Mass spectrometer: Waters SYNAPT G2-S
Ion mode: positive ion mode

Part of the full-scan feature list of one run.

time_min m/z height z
3.92 590.937 4.6e2 -
3.92 324.935 4.0e2 -
3.92 175.148 3.4e2 -
3.92 158.330 3.3e2 -
3.94 455.165 1.4e3 1
3.94 135.080 1.3e3 1
3.94 140.107 1.1e3 -
3.94 439.191 9.6e2 -
3.94 799.248 7.8e2 -
3.94 158.414 5.3e2 -
3.94 467.188 3.8e2 -
3.94 158.460 3.5e2 -
3.94 574.962 3.5e2 -
3.95 335.109 1.1e3 -
3.95 363.161 8.5e2 -
3.95 102.055 4.5e2 -
3.95 137.059 4.0e2 -
3.95 158.442 4.0e2 -
3.95 256.084 3.7e2 -
3.95 251.138 3.7e2 -
3.95 337.208 3.3e2 -
3.97 379.135 1.4e3 -
3.97 433.111 1.1e3 1
3.97 319.135 9.9e2 -
3.97 423.161 8.1e2 -
3.97 158.134 5.9e2 -
3.97 114.092 5.8e2 -
3.97 144.081 5.5e2 -
3.97 688.195 3.9e2 -
3.99 834.246 5.9e2 -
3.99 471.066 4.6e2 -
3.99 399.124 4.5e2 -
4.00 132.113 5.2e2 -
4.00 415.099 4.2e2 -
4.00 182.082 4.1e2 -
4.00 121.101 4.0e2 -
4.00 227.201 3.5e2 -
4.00 229.153 3.3e2 -
4.02 177.163 1.3e3 -
4.02 244.078 1.0e3 -
4.02 411.197 1.0e3 1
4.02 427.171 9.3e2 -
4.02 781.387 8.8e2 -
4.02 449.153 6.3e2 -
4.02 138.054 5.2e2 -
4.02 223.144 3.9e2 -
4.02 433.179 3.3e2 -
4.04 268.117 6.7e2 -
4.04 260.052 6.0e2 -
4.07 120.081 1.2e3 -
4.07 143.118 1.0e3 -
4.07 124.087 4.0e2 -
4.07 530.526 3.3e2 1
4.07 172.108 3.3e2 -
4.08 266.149 1.1e3 -
4.08 183.112 9.7e2 -
4.08 171.149 9.3e2 -
4.08 165.100 6.7e2 -
4.08 160.039 5.9e2 -
4.08 177.054 4.8e2 -
4.08 230.248 3.4e2 -
4.10 173.139 1.0e3 -
4.10 294.205 4.2e2 -
4.10 166.053 3.5e2 -
4.10 460.479 3.3e2 -
4.12 800.243 1.6e3 -
4.12 801.240 1.4e3 1
4.12 305.159 7.0e2 -
4.12 282.144 3.5e2 -
4.12 163.040 3.2e2 -
4.14 263.103 8.2e2 -
4.14 203.081 7.7e2 -
4.14 130.065 6.6e2 -
4.14 285.082 6.0e2 -
4.14 244.061 4.8e2 -
4.14 245.092 4.4e2 -
4.14 158.060 4.1e2 -
4.15 586.286 1.4e3 -
4.15 203.150 4.1e2 -
4.15 144.287 3.3e2 -
4.17 382.148 7.7e2 -
4.17 144.356 6.7e2 -
4.19 242.069 1.1e3 -
4.19 253.154 1.1e3 -
4.19 144.390 9.3e2 -
4.19 144.421 8.1e2 -
4.19 610.185 6.8e2 -
4.19 122.094 6.5e2 -
4.19 144.431 3.9e2 -
4.20 102.055 1.3e3 -
4.20 144.373 1.1e3 -
4.20 144.409 6.8e2 -
4.20 144.397 4.9e2 -
4.20 128.071 4.4e2 -
4.22 123.117 8.1e2 -
4.22 144.403 6.6e2 -
4.22 144.365 6.5e2 -
4.22 244.154 5.9e2 -
4.22 188.070 4.9e2 -
4.22 297.142 4.0e2 -
4.22 144.317 4.0e2 -
4.22 144.282 3.6e2 -
4.24 267.137 8.4e2 -
4.24 299.053 5.4e2 -
4.24 181.096 3.7e2 -
4.26 273.121 7.0e2 -
4.26 225.122 6.1e2 -
4.26 615.400 6.1e2 -
4.26 261.179 5.7e2 -
4.26 278.132 4.0e2 -
4.27 112.052 1.0e3 -
4.27 216.054 9.2e2 -
4.29 469.051 1.0e3 -
4.29 134.060 5.3e2 -
4.29 120.102 5.2e2 -
4.29 189.126 3.2e2 -
4.31 451.121 8.3e2 -
4.31 152.057 7.0e2 -
4.31 154.085 6.5e2 -
4.31 238.093 6.2e2 -
4.31 149.059 3.8e2 -
4.34 203.052 8.1e2 -
4.34 280.165 3.4e2 -
4.35 772.235 1.2e3 -
4.35 293.054 9.3e2 -
4.35 291.137 7.3e2 -
4.35 159.113 6.6e2 -
4.35 265.118 6.3e2 -
4.35 162.021 6.1e2 -
4.35 380.134 5.5e2 -
4.35 846.247 5.4e2 -
4.35 260.053 4.5e2 -
4.35 209.127 4.1e2 -
4.35 164.070 3.7e2 -
4.35 108.045 3.5e2 -
4.37 152.070 5.4e2 -
4.37 241.104 3.8e2 -
4.39 527.047 8.9e2 -
4.39 162.053 7.9e2 -
4.39 212.089 7.6e2 -
4.39 359.127 3.8e2 -
4.39 348.325 3.5e2 -
4.40 834.236 1.3e3 1
4.40 761.217 8.6e2 -
4.40 154.085 7.2e2 -
4.40 231.083 5.9e2 -
4.40 153.067 5.8e2 -
4.40 110.060 3.8e2 -
4.42 184.096 1.6e3 -
4.42 130.086 1.2e3 -
4.42 292.948 7.2e2 -
4.42 160.096 7.1e2 -
4.42 112.075 7.0e2 -
4.42 551.630 5.4e2 -
4.42 159.065 5.4e2 -
4.42 258.073 4.4e2 -
4.42 315.136 3.2e2 -
4.44 158.128 4.5e2 -
4.44 276.974 4.3e2 -
4.46 687.198 5.6e2 -
4.46 183.112 5.6e2 -
4.46 801.244 4.9e2 1
4.47 515.535 1.5e3 -
4.47 124.112 5.1e2 -
4.47 278.065 4.6e2 -
4.49 487.504 1.3e3 -
4.49 254.149 1.2e3 -
4.49 239.139 1.2e3 -
4.49 550.627 1.2e3 -
4.49 208.170 6.7e2 -
4.49 611.183 5.5e2 -
4.49 269.303 4.1e2 -
4.49 196.083 3.9e2 -
4.49 124.087 3.4e2 -
4.51 332.133 1.1e3 1
4.51 240.108 7.7e2 -
4.51 799.244 7.4e2 1
4.51 182.190 6.1e2 -
4.51 230.247 5.5e2 -
4.51 100.076 4.7e2 -
4.51 612.179 3.8e2 -
4.51 182.079 3.8e2 -
4.52 262.089 3.7e2 -
4.54 135.055 1.0e3 1
4.54 461.246 7.7e2 1
4.54 615.400 6.8e2 1
4.54 762.215 6.4e2 -
4.54 280.055 3.3e2 -
4.56 833.236 1.7e3 -
4.56 440.266 7.6e2 -
4.56 260.148 5.1e2 -
4.56 477.221 4.6e2 -
4.56 279.133 4.6e2 -
4.56 212.237 3.3e2 -
4.58 688.196 3.4e2 -
4.60 225.122 4.8e2 -
4.60 110.060 3.7e2 -
4.62 133.076 9.5e2 -
4.62 236.022 6.3e2 -
4.62 241.271 4.7e2 -
4.62 253.116 3.9e2 -
4.62 120.044 3.6e2 -
4.64 136.038 3.9e2 -
4.64 439.176 3.7e2 -
4.66 182.057 1.1e3 -
4.66 259.118 1.1e3 -
4.66 779.145 9.3e2 -
4.66 221.958 6.2e2 -
4.66 160.900 6.0e2 -
4.66 781.143 5.8e2 1
4.66 473.082 5.6e2 -
4.66 439.171 5.2e2 -
4.66 241.084 4.0e2 -
4.67 307.044 1.3e3 -
4.67 536.163 3.3e2 -
4.69 568.779 1.6e3 -
4.69 806.803 1.6e3 -
4.69 708.823 1.2e3 -
4.69 514.869 1.2e3 -
4.69 504.800 1.1e3 -
4.69 808.801 8.6e2 -
4.69 710.823 6.9e2 -
4.69 472.801 6.5e2 -
4.69 318.916 6.1e2 -
4.69 700.750 6.1e2 -
4.69 800.733 5.4e2 -
4.69 416.894 5.2e2 -
4.69 564.810 4.6e2 -
4.69 488.832 4.3e2 -
4.69 811.741 3.9e2 -
4.69 762.753 3.6e2 -
4.69 629.792 3.6e2 -
4.71 604.772 1.3e3 -
4.71 798.726 9.9e2 -
4.71 662.786 8.9e2 -
4.71 570.774 7.1e2 -
4.71 802.725 4.4e2 -
4.71 664.783 4.0e2 -
4.71 808.760 3.3e2 -
4.72 612.809 7.3e2 -
4.72 812.747 4.3e2 -
4.72 318.876 3.6e2 -
4.72 516.827 3.3e2 -
4.72 729.788 3.3e2 -
4.74 514.830 8.1e2 -
4.74 670.751 4.4e2 -
4.76 140.936 6.1e2 -
4.76 700.743 5.4e2 -
4.76 702.749 5.0e2 -
4.78 715.851 1.3e3 -
4.78 372.828 1.2e3 -
4.78 800.721 1.1e3 -
4.78 470.804 9.5e2 -
4.78 570.781 7.8e2 -
4.78 617.874 7.8e2 -
4.78 421.922 7.7e2 -
4.78 768.729 5.9e2 -
4.78 619.874 5.0e2 -
4.78 606.773 5.0e2 -
4.78 670.759 4.4e2 -
4.78 310.846 3.7e2 -
4.78 112.896 3.5e2 -
4.78 784.810 3.3e2 -
4.79 346.878 1.6e3 -
4.79 308.922 8.4e2 -
4.79 308.848 6.5e2 -
4.79 323.945 5.8e2 -
4.79 315.946 5.5e2 -
4.79 374.825 4.3e2 -
4.79 490.880 3.6e2 -
4.81 296.028 1.3e3 -
4.81 278.951 4.8e2 -
4.83 293.029 1.6e3 -
4.83 294.929 8.2e2 -
4.83 220.117 7.2e2 -
4.83 156.042 6.1e2 -
4.83 451.107 4.1e2 -
4.83 413.055 3.8e2 -
4.83 265.111 3.6e2 -
4.83 195.138 3.5e2 -
4.83 212.850 3.5e2 -
4.84 237.987 9.2e2 -
4.84 279.109 9.1e2 -
4.84 307.044 8.0e2 -
4.84 413.059 6.8e2 -
4.84 707.126 5.8e2 1
4.84 122.071 5.6e2 -
4.84 252.002 5.3e2 -
4.84 225.123 4.3e2 -
4.84 196.072 3.5e2 -
4.87 193.961 1.5e3 -
4.87 186.052 1.4e3 -
4.87 114.091 8.3e2 -
4.87 160.901 6.5e2 -
4.87 281.087 4.9e2 -
4.87 416.038 3.7e2 -
4.87 375.098 3.3e2 -
4.89 138.054 7.5e2 -
4.89 148.097 5.6e2 -
4.89 285.334 4.9e2 -
4.89 378.084 4.6e2 -
4.89 551.629 4.4e2 -
4.89 326.377 4.2e2 -
4.89 221.992 3.7e2 -
4.89 271.059 3.5e2 -
4.89 402.410 3.3e2 -
4.91 781.144 1.3e3 1
4.92 780.147 1.3e3 -
4.92 338.935 9.3e2 -
4.92 282.066 5.9e2 -
4.92 376.930 5.5e2 -
4.92 376.889 5.3e2 -
4.94 200.121 6.2e2 -
4.94 137.060 5.0e2 -
4.94 835.233 4.6e2 -
4.96 439.171 1.0e3 -
4.96 705.128 1.0e3 1
4.96 338.931 6.0e2 -
4.96 322.959 5.0e2 -
4.96 279.092 4.8e2 -
4.96 551.637 3.7e2 -
4.98 833.241 7.0e2 -
4.98 158.117 4.3e2 -
4.98 306.305 3.4e2 -
4.99 268.299 1.2e3 -
4.99 146.117 7.0e2 -
4.99 160.902 4.4e2 -
4.99 801.250 3.4e2 -
5.01 182.078 1.1e3 1
5.01 124.087 8.6e2 -
5.01 277.054 5.6e2 -
5.01 142.097 3.5e2 -
5.01 783.142 3.4e2 -
5.03 471.066 9.0e2 -
5.03 835.240 4.0e2 1
5.03 112.112 3.9e2 -
5.03 239.138 3.7e2 -
5.03 687.189 3.5e2 -
5.03 212.237 3.4e2 -
5.04 779.146 1.4e3 -
5.04 760.222 1.1e3 -
5.04 293.029 7.5e2 -
5.04 137.071 7.3e2 -
5.04 388.392 6.8e2 -
5.04 241.271 4.5e2 -
5.04 206.044 4.4e2 -
5.04 155.081 4.3e2 -
5.04 799.248 4.2e2 -
5.04 455.094 3.8e2 -
5.04 433.111 3.5e2 -
5.06 459.474 1.2e3 -
5.06 550.626 1.0e3 -
5.06 239.098 9.1e2 -
5.06 208.169 4.7e2 -
5.06 188.175 4.6e2 -
5.06 112.075 4.5e2 -
5.06 375.102 3.4e2 -
5.08 239.100 7.4e2 -
5.08 226.105 3.6e2 -
5.08 179.982 3.4e2 -
5.10 515.535 1.4e3 -
5.10 140.002 3.7e2 -
5.11 162.113 9.2e2 -
5.14 272.134 9.2e2 -
5.14 228.144 4.9e2 -
5.14 124.024 3.8e2 -
5.14 259.114 3.7e2 -
5.16 832.236 1.4e3 -
5.16 833.235 1.3e3 1
5.16 442.203 1.2e3 -
5.16 188.127 1.2e3 1
5.16 213.097 1.1e3 -
5.16 201.933 1.0e3 -
5.16 171.076 7.4e2 -
5.16 348.929 6.4e2 -
5.16 254.101 5.6e2 -
5.16 800.245 4.3e2 -
5.16 144.138 4.1e2 -
5.16 364.902 3.9e2 -
5.16 172.095 3.9e2 -
5.18 165.054 9.8e2 -
5.18 148.096 8.2e2 -
5.18 800.391 7.5e2 -
5.18 255.073 6.4e2 -
5.18 456.160 5.9e2 -
5.18 112.076 5.2e2 -
5.18 355.262 4.2e2 -
5.18 118.086 3.3e2 -
5.19 157.097 1.3e3 -
5.19 834.235 9.9e2 -
5.19 686.198 9.4e2 1
5.19 253.128 7.2e2 -
5.19 138.055 6.4e2 -
5.19 434.188 5.4e2 -
5.19 801.243 4.3e2 -
5.19 111.092 3.8e2 -
5.19 245.149 3.5e2 -
5.21 284.331 1.6e3 -
5.21 288.982 9.5e2 -
5.21 435.126 4.9e2 -
